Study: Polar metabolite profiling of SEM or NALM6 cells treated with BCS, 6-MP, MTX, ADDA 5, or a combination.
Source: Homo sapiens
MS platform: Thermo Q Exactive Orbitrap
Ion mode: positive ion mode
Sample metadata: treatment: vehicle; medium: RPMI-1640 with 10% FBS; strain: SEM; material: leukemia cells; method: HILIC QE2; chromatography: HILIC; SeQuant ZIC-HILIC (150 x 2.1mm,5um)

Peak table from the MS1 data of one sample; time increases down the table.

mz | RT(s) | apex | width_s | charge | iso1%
130.159 | 612 | 2.2e5 | 32 | - | -
124.087 | 612 | 2.0e5 | 29 | - | -
387.103 | 612 | 2.0e5 | 42 | - | -
167.034 | 612 | 1.5e5 | 13 | - | -
422.140 | 612 | 1.2e5 | 7 | - | -
113.107 | 612 | 1.1e5 | 10 | - | -
72.044 | 614 | 8.0e5 | 18 | - | -
630.069 | 614 | 7.3e5 | 13 | 1 | 27
391.134 | 614 | 5.4e5 | 35 | - | -
74.024 | 614 | 4.3e5 | 37 | - | -
310.112 | 614 | 3.8e5 | 18 | - | -
384.093 | 614 | 2.8e5 | 15 | - | -
143.045 | 614 | 2.0e5 | 116 | - | -
103.058 | 614 | 2.0e5 | 45 | - | -
172.141 | 614 | 1.6e5 | 37 | - | -
199.144 | 614 | 1.5e5 | 18 | - | -
275.075 | 614 | 1.5e5 | 19 | - | -
186.096 | 614 | 1.4e5 | 20 | - | -
70.005 | 614 | 1.1e5 | 7 | - | -
341.098 | 615 | 6.0e5 | 15 | - | -
305.097 | 615 | 5.9e5 | 35 | - | -
431.093 | 615 | 5.8e5 | 22 | - | -
385.069 | 615 | 5.7e5 | 16 | - | -
166.082 | 615 | 3.8e5 | 15 | - | -
348.070 | 615 | 2.5e5 | 16 | - | -
625.114 | 615 | 2.2e5 | 13 | - | -
362.108 | 615 | 2.1e5 | 13 | - | -
148.067 | 615 | 2.0e5 | 23 | - | -
272.076 | 615 | 2.0e5 | 38 | - | -
420.318 | 615 | 1.9e5 | 44 | - | -
299.087 | 615 | 1.7e5 | 18 | - | -
319.066 | 615 | 1.5e5 | 18 | - | -
361.048 | 615 | 1.5e5 | 15 | - | -
791.152 | 615 | 1.3e5 | 12 | - | -
276.119 | 616 | 8.1e5 | 18 | - | -
168.066 | 616 | 3.9e5 | 37 | - | -
113.023 | 616 | 2.8e5 | 26 | - | -
615.153 | 616 | 2.7e5 | 13 | - | -
426.991 | 616 | 2.6e5 | 12 | - | -
166.014 | 616 | 2.5e5 | 16 | - | -
350.108 | 616 | 1.3e5 | 19 | - | -
259.056 | 618 | 3.9e5 | 15 | - | -
463.119 | 618 | 3.6e5 | 20 | - | -
652.052 | 618 | 2.4e5 | 25 | - | -
487.140 | 618 | 2.1e5 | 18 | - | -
103.039 | 618 | 2.1e5 | 25 | - | -
306.264 | 618 | 1.9e5 | 6 | - | -
460.120 | 618 | 1.9e5 | 43 | - | -
194.066 | 618 | 1.8e5 | 63 | - | -
118.050 | 618 | 1.8e5 | 23 | - | -
268.045 | 618 | 1.8e5 | 19 | - | -
436.107 | 618 | 1.6e5 | 88 | - | -
531.157 | 618 | 1.5e5 | 53 | - | -
303.082 | 619 | 1.0e6 | 32 | 1 | 20
258.109 | 619 | 5.7e5 | 23 | - | -
104.071 | 619 | 5.3e5 | 110 | - | -
309.092 | 619 | 4.3e5 | 18 | - | -
254.087 | 619 | 4.1e5 | 16 | - | -
129.018 | 619 | 4.0e5 | 20 | - | -
274.055 | 619 | 3.8e5 | 22 | - | -
323.108 | 619 | 3.7e5 | 20 | - | -
287.087 | 619 | 3.6e5 | 31 | - | -
200.056 | 619 | 3.0e5 | 34 | - | -
216.050 | 619 | 2.7e5 | 22 | - | -
148.054 | 619 | 2.5e5 | 16 | - | -
163.133 | 619 | 2.4e5 | 31 | - | -
100.039 | 619 | 2.4e5 | 29 | - | -
192.087 | 619 | 2.4e5 | 38 | - | -
214.035 | 619 | 2.2e5 | 15 | - | -
375.103 | 619 | 2.1e5 | 41 | - | -
396.113 | 619 | 1.9e5 | 32 | - | -
181.061 | 619 | 1.8e5 | 26 | - | -
410.128 | 619 | 1.8e5 | 15 | - | -
197.056 | 619 | 1.8e5 | 19 | - | -
187.071 | 619 | 1.7e5 | 15 | - | -
439.119 | 619 | 1.5e5 | 10 | - | -
226.034 | 619 | 1.5e5 | 25 | - | -
149.058 | 619 | 1.4e5 | 26 | - | -
374.119 | 619 | 1.4e5 | 13 | - | -
329.005 | 619 | 1.4e5 | 15 | - | -
417.113 | 619 | 1.3e5 | 13 | - | -
266.087 | 621 | 1.2e6 | 53 | - | -
451.119 | 621 | 1.2e6 | 16 | 1 | 16
377.082 | 621 | 1.1e6 | 29 | - | -
338.119 | 621 | 1.1e6 | 23 | 1 | 17
173.056 | 621 | 9.1e5 | 19 | - | -
88.076 | 621 | 8.3e5 | 294 | - | -
156.029 | 621 | 7.4e5 | 18 | - | -
131.034 | 621 | 7.1e5 | 18 | - | -
356.129 | 621 | 7.0e5 | 13 | - | -
136.062 | 621 | 6.7e5 | 60 | - | -
146.045 | 621 | 6.1e5 | 22 | - | -
365.069 | 621 | 5.9e5 | 19 | - | -
301.066 | 621 | 5.6e5 | 16 | - | -
235.092 | 621 | 5.0e5 | 16 | - | -
386.119 | 621 | 5.0e5 | 15 | - | -
449.104 | 621 | 4.8e5 | 31 | - | -
757.087 | 621 | 4.1e5 | 13 | - | -
365.118 | 621 | 4.0e5 | 25 | - | -
360.113 | 621 | 3.9e5 | 15 | - | -
447.070 | 621 | 3.4e5 | 25 | - | -
170.058 | 621 | 3.3e5 | 29 | - | -
197.045 | 621 | 3.2e5 | 20 | - | -
215.055 | 621 | 3.0e5 | 18 | - | -
157.013 | 621 | 2.8e5 | 13 | - | -
311.108 | 621 | 2.6e5 | 34 | - | -
144.029 | 621 | 2.6e5 | 16 | - | -
452.103 | 621 | 2.6e5 | 31 | - | -
433.039 | 621 | 2.5e5 | 9 | - | -
347.108 | 621 | 2.5e5 | 22 | - | -
426.124 | 621 | 2.4e5 | 25 | - | -
461.103 | 621 | 2.4e5 | 19 | - | -
235.056 | 621 | 2.3e5 | 25 | - | -
126.019 | 621 | 2.1e5 | 12 | - | -
245.065 | 621 | 2.1e5 | 48 | - | -
391.098 | 621 | 2.0e5 | 47 | - | -
170.045 | 621 | 2.0e5 | 22 | - | -
305.069 | 621 | 2.0e5 | 16 | - | -
157.061 | 621 | 1.9e5 | 19 | - | -
285.094 | 621 | 1.9e5 | 89 | - | -
343.076 | 621 | 1.6e5 | 65 | - | -
243.050 | 621 | 1.5e5 | 13 | - | -
200.184 | 621 | 1.5e5 | 41 | - | -
172.133 | 621 | 1.5e5 | 9 | - | -
376.087 | 621 | 1.3e5 | 32 | - | -
276.071 | 622 | 1.2e6 | 26 | - | -
324.092 | 622 | 1.1e6 | 25 | 1 | 16
128.034 | 622 | 9.9e5 | 22 | - | -
112.039 | 622 | 8.3e5 | 23 | - | -
224.076 | 622 | 7.2e5 | 26 | - | -
195.077 | 622 | 5.5e5 | 16 | - | -
133.061 | 622 | 5.1e5 | 23 | - | -
376.098 | 622 | 4.4e5 | 16 | - | -
286.055 | 622 | 4.2e5 | 20 | - | -
433.108 | 622 | 3.9e5 | 16 | - | -
446.093 | 622 | 3.8e5 | 18 | - | -
228.071 | 622 | 3.6e5 | 12 | - | -
217.082 | 622 | 3.6e5 | 20 | - | -
358.097 | 622 | 3.5e5 | 31 | - | -
305.050 | 622 | 3.4e5 | 23 | - | -
132.029 | 622 | 2.9e5 | 15 | - | -
469.129 | 622 | 2.3e5 | 16 | - | -
90.055 | 622 | 2.2e5 | 25 | - | -
378.102 | 622 | 2.2e5 | 53 | - | -
393.113 | 622 | 2.1e5 | 21 | - | -
330.093 | 622 | 2.1e5 | 15 | - | -
377.118 | 622 | 2.0e5 | 53 | - | -
533.146 | 622 | 2.0e5 | 15 | - | -
224.055 | 622 | 2.0e5 | 35 | - | -
467.114 | 622 | 1.9e5 | 10 | - | -
137.035 | 622 | 1.8e5 | 20 | - | -
249.071 | 622 | 1.8e5 | 10 | - | -
86.060 | 622 | 1.7e5 | 68 | - | -
159.076 | 622 | 1.7e5 | 9 | - | -
323.060 | 622 | 1.7e5 | 23 | - | -
175.024 | 622 | 1.7e5 | 13 | - | -
312.092 | 622 | 1.6e5 | 35 | - | -
124.087 | 622 | 1.5e5 | 110 | - | -
311.051 | 622 | 1.5e5 | 12 | - | -
274.092 | 622 | 1.4e5 | 23 | - | -
368.082 | 624 | 1.2e6 | 23 | 1 | 16
384.077 | 624 | 1.1e6 | 22 | - | -
258.060 | 624 | 8.8e5 | 20 | - | -
239.066 | 624 | 8.7e5 | 22 | - | -
203.066 | 624 | 8.0e5 | 25 | - | -
351.103 | 624 | 7.8e5 | 31 | - | -
407.043 | 624 | 7.5e5 | 19 | - | -
177.066 | 624 | 5.1e5 | 13 | - | -
155.045 | 624 | 5.0e5 | 20 | - | -
428.083 | 624 | 4.4e5 | 12 | - | -
307.077 | 624 | 4.2e5 | 20 | - | -
185.056 | 624 | 4.0e5 | 26 | - | -
279.090 | 624 | 3.2e5 | 18 | - | -
267.061 | 624 | 3.1e5 | 10 | - | -
310.124 | 624 | 3.0e5 | 10 | - | -
314.050 | 624 | 3.0e5 | 28 | - | -
277.066 | 624 | 3.0e5 | 16 | - | -
215.016 | 624 | 2.8e5 | 10 | - | -
335.108 | 624 | 2.6e5 | 34 | - | -
379.097 | 624 | 2.6e5 | 32 | - | -
294.129 | 624 | 2.3e5 | 31 | - | -
240.050 | 624 | 2.2e5 | 20 | - | -
183.076 | 624 | 2.1e5 | 31 | - | -
227.066 | 624 | 2.0e5 | 61 | - | -
373.087 | 624 | 2.0e5 | 18 | - | -
362.082 | 624 | 2.0e5 | 23 | - | -
281.098 | 624 | 2.0e5 | 38 | - | -
380.118 | 624 | 1.8e5 | 26 | - | -
496.093 | 624 | 1.8e5 | 12 | - | -
349.135 | 624 | 1.8e5 | 13 | - | -
419.093 | 624 | 1.8e5 | 32 | - | -
407.129 | 624 | 1.6e5 | 22 | - | -
389.118 | 624 | 1.4e5 | 21 | - | -
351.043 | 625 | 1.1e6 | 12 | - | -
285.071 | 625 | 1.0e6 | 15 | - | -
213.048 | 625 | 9.8e5 | 13 | - | -
206.066 | 625 | 9.1e5 | 15 | - | -
251.087 | 625 | 7.6e5 | 18 | - | -
233.077 | 625 | 5.9e5 | 28 | - | -
290.087 | 625 | 5.0e5 | 16 | - | -
344.058 | 625 | 4.7e5 | 22 | - | -
234.061 | 625 | 4.4e5 | 23 | - | -
364.087 | 625 | 2.6e5 | 23 | - | -
290.050 | 625 | 2.3e5 | 18 | - | -
491.090 | 625 | 2.2e5 | 23 | - | -
166.091 | 625 | 1.9e5 | 20 | - | -
361.124 | 625 | 1.9e5 | 31 | - | -
317.097 | 625 | 1.6e5 | 45 | - | -
127.039 | 625 | 1.4e5 | 10 | - | -
307.113 | 625 | 1.4e5 | 9 | - | -
429.125 | 625 | 1.4e5 | 34 | - | -
248.124 | 627 | 9.8e5 | 40 | - | -
367.098 | 627 | 9.7e5 | 62 | - | -
164.055 | 627 | 7.8e5 | 13 | - | -
273.071 | 627 | 7.1e5 | 19 | - | -
248.076 | 627 | 6.2e5 | 29 | - | -
236.124 | 627 | 6.1e5 | 16 | - | -
415.119 | 627 | 6.0e5 | 18 | - | -
160.060 | 627 | 3.7e5 | 20 | - | -
405.113 | 627 | 3.1e5 | 54 | - | -
182.045 | 627 | 2.8e5 | 37 | - | -
186.062 | 627 | 1.9e5 | 7 | - | -
167.045 | 627 | 1.9e5 | 26 | - | -
397.108 | 627 | 1.9e5 | 12 | - | -
263.076 | 627 | 1.9e5 | 34 | - | -
406.038 | 627 | 1.6e5 | 26 | - | -
225.072 | 627 | 1.4e5 | 18 | - | -
260.076 | 628 | 9.0e5 | 41 | - | -
221.077 | 628 | 7.1e5 | 41 | - | -
295.113 | 628 | 5.7e5 | 23 | - | -
354.102 | 628 | 5.2e5 | 37 | - | -
268.102 | 628 | 4.9e5 | 72 | - | -
361.087 | 628 | 3.6e5 | 34 | - | -
140.034 | 628 | 3.5e5 | 31 | - | -
415.097 | 628 | 2.5e5 | 21 | - | -
238.092 | 628 | 2.5e5 | 39 | - | -
229.082 | 628 | 2.3e5 | 40 | - | -
223.092 | 628 | 2.1e5 | 38 | - | -
193.082 | 628 | 1.9e5 | 7 | - | -
409.108 | 628 | 1.8e5 | 18 | - | -
284.097 | 628 | 1.7e5 | 29 | - | -
345.043 | 628 | 1.7e5 | 40 | - | -
272.088 | 628 | 1.5e5 | 15 | - | -
350.119 | 630 | 6.5e5 | 15 | - | -
164.103 | 630 | 6.4e5 | 19 | - | -
186.040 | 630 | 5.1e5 | 13 | - | -
141.018 | 630 | 4.5e5 | 19 | - | -
408.113 | 630 | 2.7e5 | 53 | - | -
337.135 | 630 | 2.0e5 | 15 | - | -
343.113 | 630 | 1.9e5 | 15 | - | -
394.109 | 630 | 1.9e5 | 9 | - | -
355.097 | 630 | 1.8e5 | 19 | - | -
306.129 | 630 | 1.5e5 | 23 | - | -
246.985 | 630 | 1.3e5 | 10 | - | -
345.092 | 630 | 1.2e5 | 38 | - | -
190.107 | 630 | 1.2e5 | 16 | - | -
261.060 | 630 | 1.1e5 | 15 | - | -
168.029 | 631 | 1.1e6 | 13 | - | -
226.056 | 631 | 8.9e5 | 10 | - | -
158.045 | 631 | 7.3e5 | 15 | - | -
247.056 | 631 | 3.5e5 | 19 | - | -
171.040 | 631 | 3.4e5 | 25 | - | -
571.125 | 631 | 2.8e5 | 13 | - | -
218.077 | 631 | 2.8e5 | 15 | - | -
169.013 | 631 | 2.8e5 | 10 | - | -
335.097 | 631 | 2.3e5 | 40 | - | -
317.061 | 631 | 2.3e5 | 15 | - | -
381.113 | 631 | 1.9e5 | 26 | - | -
368.100 | 631 | 1.7e5 | 34 | - | -
255.061 | 631 | 1.7e5 | 12 | - | -
210.040 | 631 | 1.3e5 | 33 | - | -
288.071 | 633 | 6.1e5 | 19 | - | -
353.107 | 633 | 2.4e5 | 56 | - | -
439.020 | 633 | 2.3e5 | 9 | - | -
560.135 | 633 | 1.6e5 | 25 | - | -
232.140 | 633 | 1.3e5 | 12 | - | -
399.250 | 633 | 1.2e5 | 119 | - | -
163.039 | 633 | 1.0e5 | 9 | - | -
246.061 | 634 | 3.7e5 | 35 | - | -
262.103 | 634 | 2.8e5 | 34 | - | -
414.077 | 634 | 1.6e5 | 10 | - | -
466.118 | 634 | 1.6e5 | 10 | - | -
392.082 | 634 | 1.4e5 | 21 | - | -
410.129 | 634 | 1.4e5 | 9 | - | -
437.139 | 634 | 1.1e5 | 12 | - | -
345.056 | 635 | 2.7e5 | 32 | - | -
391.086 | 635 | 1.0e5 | 10 | - | -
89.060 | 635 | 1.0e5 | 28 | - | -
277.103 | 637 | 8.5e5 | 6 | - | -
201.051 | 637 | 3.4e5 | 13 | - | -
245.113 | 637 | 2.5e5 | 12 | - | -
439.119 | 637 | 1.2e5 | 25 | - | -
212.103 | 637 | 1.2e5 | 13 | - | -
110.071 | 637 | 1.1e5 | 21 | - | -
147.092 | 638 | 1.3e5 | 161 | - | -
335.073 | 640 | 5.0e5 | 12 | - | -
332.108 | 640 | 3.8e5 | 18 | - | -
347.059 | 640 | 2.8e5 | 13 | - | -
209.003 | 640 | 2.3e5 | 16 | - | -
460.203 | 640 | 1.3e5 | 120 | - | -
459.088 | 640 | 1.2e5 | 80 | - | -
375.089 | 641 | 2.7e5 | 34 | - | -
475.095 | 641 | 2.0e5 | 22 | - | -
213.160 | 641 | 1.9e5 | 533 | - | -
248.087 | 641 | 1.3e5 | 13 | - | -
342.103 | 641 | 1.2e5 | 12 | - | -
467.115 | 643 | 1.4e5 | 24 | - | -
146.980 | 643 | 1.4e5 | 253 | - | -
431.079 | 643 | 1.2e5 | 28 | - | -
216.087 | 644 | 1.2e6 | 6 | - | -
95.060 | 644 | 1.2e6 | 50 | - | -
295.113 | 644 | 9.1e5 | 6 | - | -
242.066 | 644 | 8.1e5 | 6 | - | -
289.055 | 644 | 6.9e5 | 6 | - | -
213.087 | 644 | 6.6e5 | 7 | - | -
206.114 | 644 | 4.1e5 | 19 | - | -
390.102 | 644 | 3.5e5 | 28 | - | -
112.087 | 644 | 3.0e5 | 49 | - | -
626.119 | 644 | 2.9e5 | 18 | 1 | 28
230.113 | 644 | 2.8e5 | 57 | - | -
154.098 | 644 | 2.2e5 | 40 | - | -
435.124 | 644 | 2.2e5 | 41 | - | -
404.129 | 644 | 2.0e5 | 51 | - | -
104.107 | 644 | 1.9e5 | 46 | - | -
481.130 | 644 | 1.9e5 | 44 | - | -
276.119 | 644 | 1.8e5 | 10 | - | -
418.097 | 644 | 1.7e5 | 22 | - | -
189.087 | 644 | 1.6e5 | 22 | - | -
375.103 | 644 | 1.3e5 | 32 | - | -
365.101 | 644 | 1.3e5 | 19 | - | -
314.134 | 644 | 1.3e5 | 9 | - | -
417.113 | 644 | 1.3e5 | 16 | - | -
262.139 | 644 | 1.2e5 | 12 | - | -
143.082 | 644 | 1.2e5 | 27 | - | -
386.080 | 644 | 1.2e5 | 24 | - | -
198.040 | 644 | 1.2e5 | 18 | - | -
310.111 | 644 | 1.1e5 | 21 | - | -
598.000 | 646 | 1.2e6 | 25 | 1 | 28
264.071 | 646 | 6.8e5 | 44 | - | -
517.130 | 646 | 1.6e5 | 43 | - | -
230.027 | 647 | 7.4e5 | 34 | - | -
295.077 | 647 | 6.1e5 | 13 | - | -
280.066 | 647 | 5.2e5 | 16 | - | -
223.075 | 647 | 3.0e5 | 13 | - | -
394.097 | 647 | 2.7e5 | 16 | - | -
232.043 | 647 | 1.1e5 | 13 | - | -
476.100 | 647 | 1.0e5 | 13 | - | -
329.005 | 647 | 9.1e4 | 22 | - | -
364.098 | 649 | 8.3e5 | 47 | - | -
430.109 | 649 | 7.8e5 | 19 | 1 | 19
306.082 | 649 | 6.2e5 | 18 | - | -
360.054 | 649 | 3.6e5 | 24 | - | -
342.043 | 649 | 2.4e5 | 19 | - | -
474.099 | 649 | 2.1e5 | 13 | - | -
203.053 | 649 | 2.0e5 | 7 | - | -
325.064 | 649 | 1.8e5 | 16 | - | -
279.082 | 649 | 1.7e5 | 24 | - | -
447.136 | 649 | 1.5e5 | 16 | - | -
602.955 | 649 | 1.3e5 | 19 | - | -
326.108 | 649 | 1.2e5 | 19 | - | -
317.048 | 649 | 1.2e5 | 25 | - | -
285.071 | 650 | 4.5e5 | 24 | - | -
289.066 | 650 | 4.1e5 | 19 | - | -
385.027 | 650 | 3.5e5 | 12 | - | -
125.071 | 650 | 3.2e5 | 75 | - | -
311.050 | 650 | 2.0e5 | 21 | - | -
250.056 | 650 | 1.6e5 | 32 | - | -
391.036 | 650 | 1.4e5 | 12 | - | -
466.131 | 650 | 1.2e5 | 18 | - | -
351.043 | 650 | 1.1e5 | 10 | - | -
380.167 | 650 | 1.1e5 | 31 | - | -
716.123 | 650 | 1.0e5 | 13 | - | -
376.134 | 652 | 2.2e5 | 35 | - | -
346.076 | 652 | 2.2e5 | 62 | - | -
330.065 | 652 | 2.1e5 | 19 | - | -
277.055 | 652 | 1.5e5 | 16 | - | -
146.165 | 652 | 1.4e5 | 30 | - | -
407.093 | 652 | 1.1e5 | 29 | - | -
358.076 | 652 | 1.1e5 | 22 | - | -
280.113 | 653 | 1.3e5 | 22 | - | -
476.115 | 653 | 1.2e5 | 16 | - | -
380.118 | 653 | 1.0e5 | 18 | - | -
448.108 | 653 | 9.6e4 | 9 | - | -
239.149 | 653 | 9.1e4 | 13 | - | -
484.130 | 655 | 8.1e5 | 18 | 1 | 19
190.050 | 655 | 1.5e5 | 483 | - | -
161.056 | 655 | 1.4e5 | 22 | - | -
362.069 | 656 | 8.9e5 | 10 | - | -
318.081 | 656 | 4.3e5 | 21 | - | -
319.096 | 656 | 1.1e5 | 6 | - | -
467.101 | 658 | 2.9e5 | 16 | - | -
449.090 | 658 | 2.1e5 | 18 | - | -
378.085 | 658 | 1.6e5 | 35 | - | -
325.124 | 658 | 1.1e5 | 12 | - | -
389.080 | 659 | 8.1e5 | 15 | 1 | 14
403.098 | 659 | 2.6e5 | 55 | - | -
412.097 | 659 | 2.0e5 | 37 | - | -
385.038 | 659 | 1.5e5 | 7 | - | -
190.107 | 659 | 1.0e5 | 15 | - | -
345.091 | 659 | 1.0e5 | 9 | - | -
